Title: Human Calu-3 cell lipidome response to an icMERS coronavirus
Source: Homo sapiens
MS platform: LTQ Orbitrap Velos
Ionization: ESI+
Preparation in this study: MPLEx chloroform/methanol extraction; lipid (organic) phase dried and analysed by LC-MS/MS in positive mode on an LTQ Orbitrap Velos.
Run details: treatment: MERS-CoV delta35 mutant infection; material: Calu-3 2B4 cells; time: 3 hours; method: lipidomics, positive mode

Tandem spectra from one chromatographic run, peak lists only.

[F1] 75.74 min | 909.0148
674.946/9; 627.531/10; 625.514/8; 607.561/11; 605.544/10; 604.537/4; 603.534/6; 400.995/5; 283.018/9; 184.073/100

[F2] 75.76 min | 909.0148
892.096/26; 891.091/21; 850.998/100; 849.768/21; 649.697/29; 627.606/52; 626.592/18; 625.658/37; 607.642/29; 606.647/18

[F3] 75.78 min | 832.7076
815.802/10; 814.972/15; 774.696/5; 773.588/16; 772.637/8; 649.680/6; 576.822/5; 355.074/23; 281.020/7; 183.949/100

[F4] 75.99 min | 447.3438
429.347/7; 307.138/37; 289.089/100; 148.952/9; 141.028/86; 99.040/21; 85.046/27

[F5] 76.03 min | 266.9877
250.145/16; 249.135/100; 248.224/33; 231.170/10; 225.039/12; 209.032/19; 207.040/24; 203.183/7; 169.058/31; 123.012/26

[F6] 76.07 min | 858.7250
841.671/7; 840.859/13; 800.768/4; 799.601/6; 798.858/8; 773.578/3; 717.743/4; 602.537/5; 594.517/3; 183.958/100

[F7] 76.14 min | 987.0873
970.081/100; 968.978/56; 929.042/14; 927.608/14; 926.657/17; 902.354/17; 899.697/11; 687.561/53; 603.657/25; 577.655/11

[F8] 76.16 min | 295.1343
278.244/8; 277.136/100; 259.271/8; 253.152/14; 249.240/12; 237.099/26; 235.181/24; 221.213/9; 207.155/8; 178.912/9

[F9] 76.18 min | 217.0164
199.129/46; 189.201/6; 175.124/11; 173.086/23; 157.935/10; 157.017/100; 155.058/30; 129.091/5; 125.975/4; 115.072/5

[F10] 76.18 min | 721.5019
357.391/4; 356.387/10; 185.077/12; 184.073/100; 124.999/4

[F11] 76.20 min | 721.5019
704.839/12; 703.736/42; 702.949/15; 685.591/7; 663.566/8; 661.588/24; 623.428/7; 597.644/14; 356.438/100; 184.015/22

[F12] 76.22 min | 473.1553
456.340/6; 455.398/20; 454.405/9; 437.412/5; 417.302/63; 415.238/9; 413.298/11; 237.096/100; 195.040/9

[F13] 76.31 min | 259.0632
242.173/29; 241.264/100; 240.230/25; 217.129/40; 216.237/15; 215.195/10; 213.202/9; 199.063/28; 157.013/28; 123.095/11

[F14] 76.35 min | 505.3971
496.933/26; 488.399/37; 487.436/100; 486.578/5; 469.468/10; 447.284/25; 446.290/7; 445.370/29; 443.509/9; 417.266/5

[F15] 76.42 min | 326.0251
266.989/100; 266.005/41; 224.978/33; 223.978/6; 222.994/5

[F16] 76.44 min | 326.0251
309.327/22; 308.254/63; 307.294/41; 290.306/6; 289.319/9; 284.221/13; 268.188/8; 267.132/30; 266.037/100; 265.211/14

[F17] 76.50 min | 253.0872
236.229/12; 235.166/88; 217.152/9; 210.994/100; 207.136/8; 196.199/24; 195.077/27; 192.992/67; 169.058/11; 138.171/14

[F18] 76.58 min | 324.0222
307.233/20; 306.220/100; 305.242/46; 282.166/7; 281.120/13; 266.131/15; 265.045/27; 264.084/51; 263.220/9; 179.043/10

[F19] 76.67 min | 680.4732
663.536/55; 662.557/100; 644.728/12; 624.467/43; 623.330/22; 622.461/19; 621.494/10; 620.541/26; 603.533/9; 595.578/18

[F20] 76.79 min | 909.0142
891.811/19; 890.744/15; 850.924/100; 849.671/30; 824.745/18; 627.643/30; 626.570/15; 625.626/18; 607.678/21; 606.623/12

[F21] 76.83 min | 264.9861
264.986/73; 251.983/3; 247.971/5; 247.241/8; 241.987/3; 224.979/5; 223.978/33; 222.976/100; 221.992/15

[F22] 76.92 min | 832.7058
815.954/15; 814.823/25; 774.580/5; 773.662/28; 747.461/7; 691.707/6; 561.711/6; 503.223/5; 355.065/20; 183.991/100

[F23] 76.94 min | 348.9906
331.236/59; 330.211/41; 288.982/100; 264.780/75; 184.986/59; 123.117/53; 123.080/66; 116.967/77; 109.101/60; 95.085/44

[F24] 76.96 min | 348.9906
332.356/18; 331.257/100; 313.239/12; 303.173/12; 293.258/7; 291.156/19; 289.126/25; 288.283/8; 261.176/7; 149.071/10

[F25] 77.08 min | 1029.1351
1012.065/100; 1011.041/55; 993.367/14; 971.217/14; 968.985/32; 966.778/12; 944.629/42; 868.031/13; 757.647/14; 711.655/14

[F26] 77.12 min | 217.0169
200.117/7; 199.143/57; 189.105/6; 176.187/5; 175.144/11; 173.063/29; 157.965/6; 157.050/100; 155.105/25; 115.040/9

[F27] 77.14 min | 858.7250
841.591/6; 840.877/13; 822.988/5; 799.694/7; 798.805/9; 773.793/4; 602.499/5; 574.803/4; 504.470/4; 184.014/100

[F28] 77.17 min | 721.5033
704.663/59; 703.633/100; 703.000/49; 661.424/90; 636.479/35; 597.581/27; 548.594/37; 521.614/29; 520.679/36; 184.003/96

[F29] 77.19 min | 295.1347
278.253/16; 277.184/100; 259.259/11; 253.313/9; 249.296/8; 237.131/25; 235.192/21; 221.171/9; 207.132/12; 179.137/11

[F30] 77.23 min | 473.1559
456.397/9; 455.342/28; 454.318/11; 417.218/61; 416.347/4; 415.149/14; 413.236/10; 399.196/3; 237.010/100; 194.921/12

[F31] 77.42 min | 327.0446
267.993/8; 267.007/57; 266.985/100; 266.005/17; 249.974/20; 224.979/43; 223.994/33; 183.023/5; 174.992/4; 98.984/13

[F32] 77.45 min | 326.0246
266.989/100; 266.005/45; 224.979/19; 223.978/4; 222.994/3

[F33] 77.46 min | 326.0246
309.194/24; 308.214/45; 307.209/36; 291.299/7; 284.181/7; 267.011/32; 265.981/100; 265.084/11; 241.099/8; 181.005/6

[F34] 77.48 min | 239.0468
222.170/9; 221.158/44; 197.033/40; 196.032/59; 195.051/24; 182.142/10; 181.036/5; 178.998/100; 138.155/5; 133.035/6

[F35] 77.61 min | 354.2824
337.234/33; 336.221/22; 318.379/3; 312.053/3; 296.177/3; 295.161/4; 294.159/7; 267.048/4; 175.065/50; 102.990/100

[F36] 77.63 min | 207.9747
191.085/100; 190.208/46; 189.202/31; 167.017/53; 166.085/67; 150.129/33; 148.075/24; 147.034/23; 125.127/18; 109.066/18

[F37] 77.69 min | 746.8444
746.845/100; 703.465/2; 605.488/1; 184.073/22

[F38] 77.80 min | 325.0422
308.209/10; 307.199/80; 306.225/22; 289.199/13; 283.095/13; 267.063/24; 265.982/24; 264.972/100; 193.063/10; 181.054/14

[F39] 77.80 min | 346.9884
329.235/35; 329.172/28; 312.786/25; 289.004/27; 286.980/71; 233.244/26; 184.985/52; 161.017/34; 118.131/28; 104.992/100

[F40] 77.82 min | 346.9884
330.212/16; 329.277/100; 319.327/11; 311.185/12; 304.944/21; 304.169/12; 301.305/14; 291.357/10; 289.188/26; 287.143/31

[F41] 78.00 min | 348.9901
332.354/11; 331.311/100; 330.289/17; 321.389/9; 313.173/13; 307.305/11; 305.162/11; 303.229/13; 291.011/38; 289.158/38

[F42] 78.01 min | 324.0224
264.986/100; 264.003/44; 222.976/17; 179.026/4

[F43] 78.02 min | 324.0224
307.243/29; 306.240/100; 305.236/60; 282.149/12; 266.122/17; 265.043/47; 264.059/63; 263.237/21; 239.130/12; 179.071/19

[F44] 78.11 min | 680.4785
663.574/65; 662.469/100; 624.392/43; 623.163/34; 622.242/29; 621.345/18; 620.374/45; 598.039/16; 596.143/17; 595.343/23

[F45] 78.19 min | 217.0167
199.037/50; 198.171/7; 174.972/11; 173.070/32; 158.014/13; 157.051/100; 155.081/32; 115.055/6; 111.039/7; 59.046/21

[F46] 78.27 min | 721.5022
704.520/28; 703.583/100; 679.364/19; 663.273/45; 661.802/40; 661.071/38; 636.336/19; 633.508/18; 597.583/22; 184.040/36

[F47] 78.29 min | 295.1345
278.259/11; 277.148/100; 259.260/6; 253.132/9; 249.226/5; 237.130/21; 235.148/22; 221.186/9; 207.108/9; 178.967/18

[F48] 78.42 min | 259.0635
242.117/20; 241.252/92; 240.236/18; 216.917/100; 215.194/15; 213.140/12; 201.071/15; 199.111/10; 198.087/14; 156.978/32

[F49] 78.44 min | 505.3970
497.495/9; 496.858/15; 488.443/31; 487.376/100; 463.369/9; 447.379/29; 446.353/14; 445.249/28; 421.089/8; 417.438/9

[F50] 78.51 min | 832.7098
815.720/12; 814.883/19; 775.380/6; 773.648/21; 772.809/13; 747.353/9; 576.947/7; 355.112/26; 300.270/22; 183.944/100

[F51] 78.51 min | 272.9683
255.174/100; 215.027/64; 208.031/81; 172.090/72; 156.040/62; 143.006/68; 141.135/60; 102.888/61; 96.902/61; 93.125/61

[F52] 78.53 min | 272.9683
256.160/31; 255.231/100; 254.131/16; 231.132/17; 229.078/14; 217.165/16; 214.985/55; 213.065/20; 211.161/15; 161.087/19

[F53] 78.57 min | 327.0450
267.992/8; 267.009/26; 266.986/100; 266.005/12; 249.974/17; 233.036/5; 224.979/55; 223.994/32; 183.022/4; 98.984/13

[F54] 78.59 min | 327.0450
310.147/8; 309.170/37; 308.245/9; 269.149/11; 266.977/100; 253.071/9; 250.937/27; 245.026/7; 196.995/10; 136.950/7

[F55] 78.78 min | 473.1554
456.396/11; 455.404/24; 454.400/6; 417.261/59; 416.327/5; 415.241/11; 413.263/12; 388.123/5; 237.075/100; 195.051/11

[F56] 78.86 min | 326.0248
309.259/17; 308.212/47; 307.205/28; 268.149/8; 267.014/30; 266.007/100; 265.050/10; 251.209/5; 237.121/6; 181.084/4

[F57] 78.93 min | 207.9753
191.135/80; 190.131/100; 189.177/32; 179.992/44; 166.967/49; 166.125/62; 151.133/47; 150.126/39; 125.056/35; 124.104/28

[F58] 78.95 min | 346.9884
330.335/28; 329.323/100; 328.307/12; 305.016/22; 301.334/18; 289.123/29; 288.259/10; 287.174/30; 273.235/10; 186.988/12

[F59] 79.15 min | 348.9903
332.247/16; 331.281/100; 330.367/13; 312.743/8; 307.191/10; 305.295/8; 291.149/23; 289.159/24; 267.037/20; 187.096/9

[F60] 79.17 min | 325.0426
308.230/10; 307.247/82; 306.314/20; 283.143/8; 279.200/9; 267.136/29; 265.983/27; 265.044/100; 193.111/8; 181.096/13
